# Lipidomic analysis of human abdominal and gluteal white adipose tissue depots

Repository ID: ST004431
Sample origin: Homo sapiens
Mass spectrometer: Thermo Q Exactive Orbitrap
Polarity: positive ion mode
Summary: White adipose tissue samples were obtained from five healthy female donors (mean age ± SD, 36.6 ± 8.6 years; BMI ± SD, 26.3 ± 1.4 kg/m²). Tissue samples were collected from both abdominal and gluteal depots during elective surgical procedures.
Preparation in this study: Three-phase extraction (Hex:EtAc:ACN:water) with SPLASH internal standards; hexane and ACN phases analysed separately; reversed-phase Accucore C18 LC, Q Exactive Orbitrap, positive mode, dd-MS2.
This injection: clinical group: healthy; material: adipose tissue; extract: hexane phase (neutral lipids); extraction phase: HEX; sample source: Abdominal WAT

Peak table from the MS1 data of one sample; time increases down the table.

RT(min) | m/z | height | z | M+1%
32.58 | 294.2407 | 1.6e5 | - | -
32.58 | 281.1737 | 1.5e5 | - | -
32.58 | 916.7962 | 1.4e5 | 1 | 67
32.58 | 273.2622 | 1.3e5 | - | -
32.58 | 258.1364 | 1.2e5 | - | -
32.58 | 623.3045 | 1.1e5 | - | -
32.58 | 289.1780 | 9.8e4 | - | -
32.58 | 913.7845 | 9.6e4 | - | -
32.58 | 866.7768 | 8.5e4 | - | -
32.62 | 1110.7888 | 1.6e6 | - | -
32.62 | 804.8450 | 1.6e6 | - | -
32.62 | 736.8577 | 1.5e6 | - | -
32.62 | 872.8325 | 1.3e6 | - | -
32.62 | 256.9622 | 1.0e6 | - | -
32.62 | 1178.7766 | 9.1e5 | - | -
32.62 | 270.9779 | 8.5e5 | - | -
32.62 | 668.8708 | 8.1e5 | - | -
32.62 | 451.2310 | 7.2e5 | 1 | 24
32.62 | 273.1675 | 7.1e5 | - | -
32.62 | 1008.8073 | 7.0e5 | - | -
32.62 | 460.9248 | 6.2e5 | - | -
32.62 | 719.8546 | 5.6e5 | - | -
32.62 | 528.9125 | 5.1e5 | - | -
32.62 | 787.8415 | 5.0e5 | - | -
32.62 | 474.9406 | 4.5e5 | - | -
32.62 | 596.8996 | 4.0e5 | - | -
32.62 | 542.9281 | 3.9e5 | - | -
32.62 | 964.7845 | 3.8e5 | - | -
32.62 | 855.8290 | 3.8e5 | - | -
32.62 | 664.8869 | 3.6e5 | - | -
32.62 | 923.8157 | 3.2e5 | - | -
32.62 | 365.2775 | 3.1e5 | - | -
32.62 | 392.9371 | 3.1e5 | - | -
32.62 | 732.8739 | 3.1e5 | - | -
32.62 | 610.9154 | 3.0e5 | - | -
32.62 | 890.7805 | 2.9e5 | 1 | 64
32.62 | 259.1519 | 2.7e5 | - | -
32.62 | 800.8622 | 2.7e5 | - | -
32.62 | 991.8031 | 2.6e5 | - | -
32.62 | 678.9026 | 2.5e5 | - | -
32.62 | 304.1547 | 2.4e5 | - | -
32.62 | 935.8062 | 2.4e5 | - | -
32.62 | 406.9529 | 2.3e5 | - | -
32.62 | 284.3314 | 2.2e5 | - | -
32.62 | 892.7945 | 2.2e5 | 1 | 57
32.62 | 868.8524 | 2.1e5 | - | -
32.62 | 1100.7595 | 2.1e5 | - | -
32.62 | 261.1111 | 1.8e5 | - | -
32.62 | 651.3359 | 1.6e5 | - | -
32.62 | 271.1881 | 1.5e5 | - | -
32.62 | 479.2624 | 1.5e5 | - | -
32.62 | 836.7342 | 1.4e5 | - | -
32.62 | 457.2757 | 1.3e5 | - | -
32.62 | 331.2095 | 1.3e5 | - | -
32.62 | 863.7545 | 1.1e5 | - | -
32.62 | 362.2260 | 8.0e4 | - | -
32.67 | 446.8881 | 1.4e6 | - | -
32.67 | 514.8758 | 1.1e6 | - | -
32.67 | 378.9005 | 9.4e5 | - | -
32.67 | 582.8631 | 7.6e5 | - | -
32.67 | 650.8506 | 6.6e5 | - | -
32.67 | 786.8257 | 4.6e5 | - | -
32.67 | 351.0996 | 4.6e5 | - | -
32.67 | 718.8381 | 4.5e5 | - | -
32.67 | 854.8122 | 4.0e5 | - | -
32.67 | 310.9130 | 3.0e5 | - | -
32.67 | 255.9782 | 2.4e5 | - | -
32.67 | 807.8230 | 2.3e5 | - | -
32.67 | 773.8285 | 2.1e5 | - | -
32.67 | 317.1152 | 1.9e5 | - | -
32.67 | 257.1363 | 1.8e5 | - | -
32.67 | 739.8352 | 1.7e5 | - | -
32.67 | 560.8725 | 1.4e5 | - | -
32.67 | 257.1471 | 1.4e5 | - | -
32.67 | 315.1780 | 1.3e5 | - | -
32.67 | 301.1623 | 9.1e4 | - | -
32.71 | 300.8957 | 1.5e6 | - | -
32.71 | 368.8831 | 1.2e6 | - | -
32.71 | 436.8710 | 1.1e6 | - | -
32.71 | 504.8587 | 9.8e5 | - | -
32.71 | 572.8463 | 8.3e5 | - | -
32.71 | 640.8337 | 6.6e5 | - | -
32.71 | 708.8210 | 5.7e5 | - | -
32.71 | 776.8081 | 5.3e5 | - | -
32.71 | 844.7949 | 4.2e5 | - | -
32.71 | 912.7819 | 3.6e5 | - | -
32.71 | 272.9448 | 3.5e5 | - | -
32.71 | 980.7697 | 2.2e5 | - | -
32.71 | 399.1784 | 2.2e5 | - | -
32.71 | 340.9304 | 1.9e5 | - | -
32.71 | 476.9075 | 1.7e5 | - | -
32.71 | 316.8697 | 1.4e5 | - | -
32.71 | 384.8573 | 1.3e5 | - | -
32.71 | 452.8451 | 1.3e5 | - | -
32.71 | 520.8329 | 1.2e5 | - | -
32.71 | 494.8296 | 8.5e4 | - | -
32.71 | 426.8422 | 8.5e4 | - | -
32.71 | 588.8203 | 8.4e4 | - | -
32.75 | 408.9199 | 2.1e5 | - | -
32.75 | 544.8947 | 1.5e5 | - | -
